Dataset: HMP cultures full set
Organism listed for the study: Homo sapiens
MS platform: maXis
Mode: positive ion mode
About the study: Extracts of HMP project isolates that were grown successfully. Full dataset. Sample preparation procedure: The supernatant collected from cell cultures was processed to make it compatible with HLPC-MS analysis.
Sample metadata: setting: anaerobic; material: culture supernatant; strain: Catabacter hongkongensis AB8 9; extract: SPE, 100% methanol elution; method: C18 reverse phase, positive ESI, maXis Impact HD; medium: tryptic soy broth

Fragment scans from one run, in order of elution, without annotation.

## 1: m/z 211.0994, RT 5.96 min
83.0644 2
86.0778 13
99.0428 2
114.0621 3
126.0988 2
127.0601 3
127.0956 2
138.1014 6
139.1055 2
153.0395 2
154.0417 11
155.0510 2
168.1000 2
178.0504 2
182.0708 2
183.0637 3
183.1105 15
211.1001 100

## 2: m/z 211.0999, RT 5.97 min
86.0784 15
98.0409 6
111.0239 2
114.0655 4
125.9590 2
127.0556 1
138.1019 6
150.9330 3
154.0351 3
155.1165 2
181.0872 2
183.1103 8
186.9561 3
194.0742 2
211.0989 100

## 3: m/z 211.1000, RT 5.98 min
84.9439 2
86.0778 20
97.0813 2
98.0343 4
98.0489 4
114.0700 3
140.1129 6
142.0308 3
142.9716 3
153.0651 3
154.0459 7
155.1193 3
164.0860 4
183.1158 9
184.1048 3
185.1240 3
195.0793 3
211.1002 100

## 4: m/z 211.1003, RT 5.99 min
86.0778 13
87.0807 3
97.0508 2
98.0411 4
110.0387 3
114.0656 2
138.0956 4
154.0408 2
170.1584 5
183.1039 12
184.1141 2
211.1012 100

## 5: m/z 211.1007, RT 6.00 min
86.0796 17
95.9263 1
98.0397 6
105.0166 4
132.0392 1
138.9624 3
141.0411 3
154.0436 11
155.1021 3
155.1277 2
156.1108 4
169.0975 2
174.0755 2
183.1113 8
194.0831 4
211.1004 100

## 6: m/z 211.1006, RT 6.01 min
82.0456 3
86.0777 11
98.0386 3
123.0931 2
125.0434 3
127.9422 2
138.1003 2
142.0538 1
151.0405 3
154.0424 10
155.0360 2
155.1249 4
164.1104 2
181.0264 2
183.1119 3
189.0085 3
211.0997 100

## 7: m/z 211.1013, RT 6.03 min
86.0784 22
98.0420 5
109.0665 2
116.0058 3
121.0537 5
149.1033 3
151.1186 4
154.0395 2
155.1213 4
168.1043 2
183.1149 8
184.1168 2
208.9761 1
211.1028 100

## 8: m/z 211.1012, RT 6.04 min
80.9310 4
86.0766 11
98.0404 9
110.0481 2
127.0573 6
130.9094 4
139.0840 4
154.0425 8
155.1233 7
183.1115 8
185.1114 3
209.0839 3
211.1015 100

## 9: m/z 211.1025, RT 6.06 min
86.0792 29
98.0388 7
99.0401 3
110.0370 4
114.0679 15
127.0423 3
131.9803 2
136.0488 3
138.1042 2
145.9477 4
183.1011 3
184.1223 3
211.1032 100

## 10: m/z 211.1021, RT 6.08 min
86.0651 5
86.0800 24
97.0467 4
98.0400 21
99.0409 6
114.0741 8
125.0478 4
129.0491 2
130.9726 4
138.1016 4
150.0447 3
154.0422 5
155.1161 4
166.0866 2
167.1353 7
183.1143 6
195.0567 4
211.1040 100

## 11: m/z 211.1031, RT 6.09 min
86.0786 20
86.1128 2
115.0756 4
128.0432 2
132.9550 3
138.1004 3
140.1141 4
154.0406 5
155.0532 3
155.1176 4
158.9261 3
166.0895 2
211.1026 100

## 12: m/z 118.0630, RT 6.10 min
96.9996 19
118.0644 100

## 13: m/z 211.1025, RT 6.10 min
86.0777 29
98.0399 9
113.0441 2
114.0682 4
116.9462 2
122.0577 2
135.0331 2
138.0967 5
154.0431 3
155.0058 2
165.1027 2
177.0676 2
183.1132 14
200.0867 4
211.1028 100

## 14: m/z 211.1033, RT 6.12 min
86.0779 21
98.0413 10
99.0450 3
109.0815 2
125.0453 2
138.1002 4
151.0342 3
154.0427 5
165.1023 3
168.1049 2
179.9093 1
183.1146 5
185.1254 4
211.1015 100

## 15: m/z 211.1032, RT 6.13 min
83.0653 3
84.0623 3
86.0795 14
98.0395 9
99.0417 4
122.0610 3
127.0641 4
136.0437 4
138.0983 4
140.1081 4
142.0210 3
147.0608 2
153.0393 3
154.0474 3
155.0476 4
183.1090 5
209.1066 3
211.1051 100

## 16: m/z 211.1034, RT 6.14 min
86.0792 27
87.0837 7
98.0428 14
99.0442 5
114.0682 5
127.0643 5
138.1055 8
139.0762 5
155.0534 5
156.0487 5
156.1078 7
183.1126 16
184.1094 3
193.0355 3
194.0772 4
211.1039 100

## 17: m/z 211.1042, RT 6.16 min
86.0790 16
97.0449 4
98.0398 13
99.9632 2
105.0263 3
127.0654 5
138.0288 3
138.0955 3
151.0373 2
153.0365 2
154.0459 5
155.1229 2
165.1078 2
168.0688 2
183.1142 7
183.9187 2
183.9411 3
211.1033 100

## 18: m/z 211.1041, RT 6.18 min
86.0795 32
91.0339 5
98.0392 19
114.0673 5
142.9788 4
154.0401 8
154.0965 3
155.0529 5
166.0514 3
169.1268 4
183.1130 8
184.1147 5
197.1374 3
209.0788 5
211.1057 100

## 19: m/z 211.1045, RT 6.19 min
86.0365 4
86.0595 5
86.0800 15
86.1013 4
95.0725 5
98.0402 10
114.0703 3
127.0692 3
138.1039 10
154.0416 4
155.1237 4
169.0659 4
183.1167 7
188.9392 3
206.8476 4
211.1066 100

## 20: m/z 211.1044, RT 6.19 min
86.0792 25
95.0577 3
98.0418 16
114.0698 3
151.0778 3
152.0843 4
154.0480 10
165.0997 2
166.0960 7
184.1281 3
193.1245 4
211.1034 100

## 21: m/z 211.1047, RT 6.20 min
86.0779 10
98.0411 9
126.0996 5
127.9837 4
130.9763 4
138.0974 6
140.1184 4
150.1047 5
154.0426 6
155.1257 4
166.0959 5
169.0418 5
184.1115 5
185.1260 6
188.9703 4
195.0527 4
195.0728 6
211.1040 100

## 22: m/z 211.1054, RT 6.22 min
86.0803 22
98.0414 3
104.9809 2
109.0504 2
114.0691 2
116.9615 2
137.0698 2
138.1029 2
154.0447 8
155.1249 6
166.0923 1
170.9189 1
183.1130 5
211.1052 100

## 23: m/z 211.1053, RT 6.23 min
86.0786 17
95.0659 2
97.9713 2
98.0425 4
109.0796 3
114.0698 4
118.9978 3
127.0876 3
135.0569 3
137.8941 2
138.0972 4
153.0326 2
153.0975 2
155.1249 2
168.0670 2
183.1161 6
185.1346 2
211.1043 100

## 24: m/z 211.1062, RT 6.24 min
86.0817 15
87.0827 3
98.0440 8
99.0966 3
112.9349 2
114.0492 3
114.0745 8
126.0241 4
137.0457 4
139.1015 2
151.0555 4
154.0454 3
166.0948 3
183.1140 3
199.7857 3
200.0549 2
211.1055 100

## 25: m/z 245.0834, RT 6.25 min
98.0438 16
100.9573 10
102.9324 10
120.0406 7
120.0577 15
127.9728 5
152.9990 12
153.0312 5
154.0475 14
172.0766 6
182.0699 10
187.0235 5
212.1044 10
217.0945 5
230.8484 9
233.8657 9
245.0863 100

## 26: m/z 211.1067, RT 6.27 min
84.9437 3
86.0793 19
98.0410 11
99.0396 4
110.0401 4
126.0986 3
137.0747 3
138.1016 3
153.0345 4
153.1090 4
154.0436 13
154.0947 4
155.1334 3
166.0935 5
183.1139 5
184.0902 5
199.0302 3
211.1066 100

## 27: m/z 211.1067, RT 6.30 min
83.0705 2
86.0804 14
97.0427 2
98.0398 4
114.0703 4
135.0539 2
137.0495 5
138.0654 2
138.1019 2
153.0341 2
154.0519 5
183.1101 4
184.1153 2
201.8187 2
211.1072 100

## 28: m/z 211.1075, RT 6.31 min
84.9472 5
86.0803 19
98.0430 7
98.9596 4
125.0693 3
133.0762 4
138.1021 6
155.1302 6
156.0503 3
156.1268 3
166.0895 6
167.1238 3
177.8951 3
182.1046 3
183.1120 4
184.1169 3
200.0331 5
211.1082 100

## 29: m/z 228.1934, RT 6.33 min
84.0676 7
87.0820 6
97.0846 9
108.0328 7
111.0983 4
114.0780 8
116.9521 8
116.9751 9
134.0359 5
154.1339 7
181.0703 28
182.0105 6
202.0876 8
228.1928 100

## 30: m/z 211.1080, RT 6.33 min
85.0249 6
86.0831 8
97.0500 4
98.0443 10
109.0440 4
114.0723 9
127.0669 5
139.1106 4
140.0754 5
154.0486 9
155.1285 4
183.1160 9
184.1109 6
188.8915 2
192.0714 4
194.0865 5
205.0912 5
211.1076 100

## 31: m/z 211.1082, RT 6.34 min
83.0672 3
86.0797 11
98.0428 18
111.0286 3
112.0080 2
114.0698 7
127.0641 3
138.1035 3
154.0404 4
169.9778 3
183.0839 3
183.1150 14
184.1266 4
211.1086 100

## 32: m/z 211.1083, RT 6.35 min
86.0641 3
86.0830 13
87.0840 2
123.0891 3
127.0600 3
137.0296 5
138.1068 4
155.0505 4
167.1249 3
183.1116 7
200.9672 4
202.9573 4
209.1006 6
211.1085 100

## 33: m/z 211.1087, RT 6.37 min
86.0826 31
98.0430 2
137.0503 3
138.1000 6
150.1065 2
151.0563 3
154.0475 22
155.1318 3
168.1178 3
177.0748 3
182.1310 3
183.1200 6
186.9960 3
211.1088 100

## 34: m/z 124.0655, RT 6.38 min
83.0539 5
84.9443 9
124.0659 100

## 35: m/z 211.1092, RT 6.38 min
81.0563 4
84.9445 5
86.0809 24
98.0411 7
110.0412 3
114.0726 10
126.0334 5
136.0747 4
154.0469 12
155.1311 4
157.0690 4
179.0397 6
183.1162 17
185.1342 3
193.0327 4
211.1098 100

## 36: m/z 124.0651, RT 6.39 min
81.0438 6
81.0558 9
83.0472 14
84.9491 8
124.0658 100

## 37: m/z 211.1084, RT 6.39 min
81.0211 7
86.0825 31
114.0736 5
121.0751 6
127.0483 5
138.0973 4
152.0682 5
153.0936 4
154.0490 14
165.1181 7
167.0992 6
167.1258 3
172.9276 4
183.1143 16
185.0380 4
211.1100 100

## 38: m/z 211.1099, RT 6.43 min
80.9335 4
86.0826 18
98.0437 9
121.0659 3
125.0504 4
127.0657 3
138.1049 3
145.0622 3
153.0407 4
155.1316 2
165.1118 3
166.0875 3
183.1221 6
185.1258 3
211.1095 100

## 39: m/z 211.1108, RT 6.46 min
82.0133 3
86.0815 24
98.0384 2
114.0698 2
123.0951 2
125.9429 2
126.0591 2
137.0473 2
137.0710 3
138.0993 2
152.0681 3
153.0418 2
153.1348 2
155.0599 2
169.0445 2
170.8912 2
183.1158 3
211.1101 100

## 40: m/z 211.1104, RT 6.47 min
86.0568 2
86.0833 23
98.0520 5
114.0713 11
137.0527 5
138.0865 2
148.9614 3
156.1345 2
183.1195 11
195.0084 4
209.1014 4
211.1107 100

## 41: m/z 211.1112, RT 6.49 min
86.0833 17
87.0867 2
98.0424 6
114.0707 4
118.9663 3
123.9496 2
138.1048 3
146.9203 2
155.0548 2
167.1287 2
171.1617 3
173.9422 2
183.1233 3
185.1312 2
192.8680 2
195.0473 2
198.0980 3
211.1119 100

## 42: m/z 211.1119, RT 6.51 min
83.0711 2
86.0824 23
96.0681 2
98.0451 4
114.0774 2
115.9433 2
123.0711 2
129.0848 2
154.0392 2
155.1281 4
157.0720 2
166.0971 2
183.1150 7
187.0897 3
194.0911 2
195.1367 2
196.0897 2
211.1118 100

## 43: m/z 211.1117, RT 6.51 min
86.0839 19
98.0444 11
112.0117 2
113.0532 3
114.0770 4
115.9518 4
120.0622 4
127.0679 4
138.1023 3
139.1095 3
150.1051 4
151.0971 3
153.0770 2
172.8811 2
183.1192 5
184.9632 3
195.0877 3
211.1106 100

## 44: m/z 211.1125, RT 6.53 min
86.0835 12
87.0775 2
98.0474 2
112.0854 2
124.9758 3
137.0499 2
140.9157 2
153.0504 1
154.0509 5
155.1285 2
164.9761 2
166.0948 2
167.0522 3
183.1186 8
184.1241 2
185.1247 2
209.0897 2
211.1113 100

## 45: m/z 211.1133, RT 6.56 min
86.0830 21
98.0448 11
112.0700 3
138.1009 5
152.0739 2
154.0476 5
155.0572 3
163.0116 4
167.1317 2
182.0646 1
183.1206 11
184.1293 2
193.0919 2
211.1132 100

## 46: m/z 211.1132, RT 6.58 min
80.9327 3
86.0845 35
98.0448 14
114.0718 7
125.9436 4
148.9839 4
152.0838 4
153.1425 3
153.9342 4
167.1282 3
183.1209 8
192.9962 2
194.0544 4
203.0552 5
204.9001 7
211.1147 100

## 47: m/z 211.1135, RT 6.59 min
86.0828 20
98.0461 13
114.0783 5
120.0556 3
127.0680 3
137.0847 2
138.1068 7
144.9564 2
152.0655 4
154.0516 10
165.1385 4
166.0916 1
183.1292 3
189.9704 2
194.0439 3
211.1138 100

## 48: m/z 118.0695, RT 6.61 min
76.9221 17
91.0407 7
94.9312 12
118.0693 100

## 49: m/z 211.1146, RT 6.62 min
86.0829 12
98.0466 14
126.0058 6
138.0999 3
139.1094 4
153.0442 4
168.0430 4
168.1184 4
169.0846 3
183.1264 8
184.1194 5
211.1139 100

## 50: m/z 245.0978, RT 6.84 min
81.0590 9
86.0893 10
120.0632 17
124.0754 9
130.0515 10
135.0870 8
149.1177 9
156.0512 7
181.0668 11
181.1408 8
197.9767 11
203.1089 12
212.0645 17
220.8378 9
226.1968 8
227.0492 8
229.1692 11
245.0999 100

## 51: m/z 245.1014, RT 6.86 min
74.9232 14
74.9382 11
83.0756 9
86.0889 25
97.0561 15
98.0490 16
120.0621 20
132.0950 15
134.9514 9
140.1228 11
167.0495 10
181.0774 36
181.1408 16
194.1109 16
197.1037 11
209.1311 11
212.1208 20
245.0990 100

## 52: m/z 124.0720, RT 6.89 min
83.0512 4
106.0632 7
115.9467 5
124.0729 100

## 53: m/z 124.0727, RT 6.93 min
107.0532 6
122.0115 5
124.0728 100

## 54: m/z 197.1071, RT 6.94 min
80.9391 3
83.0754 5
126.9594 4
128.0904 5
137.0685 7
140.9354 4
150.1106 5
152.0906 4
154.0510 20
156.0513 3
169.1146 13
181.0963 4
183.1351 4
197.1088 100

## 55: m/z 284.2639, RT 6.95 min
80.9403 8
82.9375 6
95.0769 7
120.0680 7
129.1122 5
158.9590 10
189.1081 5
214.9736 4
259.8660 4
284.2630 100

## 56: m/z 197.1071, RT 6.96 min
101.0405 3
111.1039 3
115.9451 5
121.0867 3
124.0980 6
126.0653 2
127.0739 4
134.9202 3
141.1238 4
154.0525 2
156.0217 3
157.9580 6
169.1157 18
197.1082 100

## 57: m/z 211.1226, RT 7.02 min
86.0880 9
98.0484 15
121.0567 3
122.0722 3
123.0293 2
127.0633 2
136.0534 3
138.1166 2
141.0936 2
175.1208 4
183.1313 19
185.0961 2
194.0974 3
211.1229 100

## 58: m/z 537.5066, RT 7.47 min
281.2776 36
282.2653 100
283.2664 27
299.2873 47
300.2953 10
310.2994 4
412.2115 2
537.5057 43

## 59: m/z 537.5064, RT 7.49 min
281.2804 22
282.2645 100
283.2704 23
299.2909 38
300.2903 10
301.2968 2
537.5069 21

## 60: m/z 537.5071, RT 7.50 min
281.2808 18
282.2643 100
283.2678 16
299.2906 36
300.2904 6
537.5057 27

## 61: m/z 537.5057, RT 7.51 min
281.2786 39
282.2647 100
283.2691 15
299.2902 63
300.2908 10
520.5012 2
537.5070 46

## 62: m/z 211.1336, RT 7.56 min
81.0646 4
86.0895 17
98.0554 5
114.0837 9
131.0399 4
138.1237 5
155.1398 3
183.1404 3
194.1034 3
211.1342 100

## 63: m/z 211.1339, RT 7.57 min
86.0914 10
98.0555 9
98.0858 4
124.1088 2
128.0624 4
151.0687 5
153.0268 3
155.1471 5
166.1140 2
167.1466 3
171.0817 2
182.1495 2
183.1427 5
185.1229 2
211.1354 100

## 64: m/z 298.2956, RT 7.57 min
82.0727 6
111.0357 7
184.8868 4
200.0254 7
212.1297 4
213.0972 5
216.1098 5
232.8488 6
233.8737 5
257.2104 5
258.0909 6
287.0607 6
296.2907 3
298.2984 100

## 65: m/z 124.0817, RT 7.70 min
83.0570 3
116.9656 3
124.0815 100

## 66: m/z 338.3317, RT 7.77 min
85.1000 30
98.1066 17
100.0718 21
111.0770 34
111.1148 12
121.0968 11
123.1094 17
129.1082 11
142.1195 19
170.1573 11
212.2047 11
226.2393 11
296.3276 14
302.1719 16
303.2958 31
319.2155 11
321.3076 44
338.3331 100

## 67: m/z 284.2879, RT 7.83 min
83.0815 6
85.0832 6
86.0892 6
97.0968 5
111.1141 15
117.9549 5
125.0880 7
129.0968 6
134.0442 8
147.0762 5
173.9073 6
199.1194 5
210.8541 5
227.0421 6
230.8806 6
245.8755 7
279.9063 6
284.2888 100

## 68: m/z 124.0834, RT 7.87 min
84.0428 3
124.0840 100

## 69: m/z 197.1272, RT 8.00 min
98.0560 12
99.0692 8
99.8912 3
100.0740 4
109.0983 6
120.0788 6
121.0994 10
125.0691 8
139.0735 6
158.9585 9
169.1329 16
197.1250 100

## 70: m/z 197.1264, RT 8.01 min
84.0445 7
86.0958 5
91.0553 12
105.0521 7
120.0761 9
121.0920 5
128.0615 8
129.0969 8
140.9433 8
141.9867 5
144.9660 7
151.1104 9
154.0697 15
169.1338 15
170.1446 9
179.0710 8
182.1184 5
197.1279 100

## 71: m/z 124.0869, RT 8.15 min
83.0577 2
124.0866 100

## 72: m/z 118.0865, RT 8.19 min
76.9328 9
118.0857 100

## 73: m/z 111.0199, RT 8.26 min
78.9982 33
79.9958 24
83.9961 33
88.0052 100
89.0027 47
91.0088 12
93.0027 8
94.0017 14
97.0104 50
98.0032 36
100.0101 17
101.0108 33
106.0137 28
107.0129 9
109.0213 14

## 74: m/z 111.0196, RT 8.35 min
79.0009 32
83.9965 7
85.9921 13
88.0024 91
89.0045 11
93.0029 19
97.0089 100
98.0061 31
100.0130 19
107.0135 9
